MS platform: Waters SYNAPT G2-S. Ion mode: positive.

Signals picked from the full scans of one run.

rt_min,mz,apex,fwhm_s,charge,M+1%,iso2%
2.52,356.064,5.7e2,12,-,-,-
2.52,346.068,5.2e2,18,-,-,-
2.52,351.109,3.6e2,18,-,-,-
2.52,529.510,3.6e2,50,-,-,-
2.52,294.165,3.3e2,7,-,-,-
2.54,321.127,4.1e2,75,-,-,-
2.54,209.170,4.0e2,33,-,-,-
2.54,666.576,3.0e2,62,-,-,-
2.54,453.203,3.0e2,19,-,-,-
2.54,174.087,2.8e2,13,-,-,-
2.56,637.296,3.7e2,63,-,-,-
2.56,333.008,3.1e2,8,-,-,-
2.56,681.486,2.8e2,11,-,-,-
2.57,500.478,3.7e2,7,-,-,-
2.59,242.281,3.7e2,20,-,-,-
2.61,150.111,5.0e2,9,-,-,-
2.61,621.386,3.1e2,6,-,-,-
2.61,639.270,2.9e2,11,-,-,-
2.63,253.224,4.3e2,25,-,-,-
2.64,782.141,5.3e2,15,-,-,-
2.64,148.996,5.1e2,17,-,-,-
2.64,494.193,3.0e2,11,-,-,-
2.66,614.174,3.7e2,18,-,-,-
2.69,403.095,4.2e2,26,-,-,-
2.69,278.097,3.4e2,7,-,-,-
2.74,282.048,3.7e2,10,-,-,-
2.74,679.429,2.9e2,20,-,-,-
2.76,472.443,5.6e2,26,-,-,-
2.76,538.157,5.0e2,8,-,-,-
2.77,423.469,2.7e2,9,-,-,-
2.79,530.513,3.7e2,7,-,-,-
2.79,237.230,3.3e2,16,-,-,-
2.79,600.457,3.2e2,20,-,-,-
2.81,332.351,4.2e2,8,-,-,-
2.81,838.227,3.2e2,32,-,-,-
2.83,502.489,5.1e2,57,-,-,-
2.84,363.304,3.7e2,23,-,-,-
2.84,751.220,3.4e2,27,-,-,-
2.84,214.249,2.8e2,9,-,-,-
2.86,500.474,4.9e2,41,-,-,-
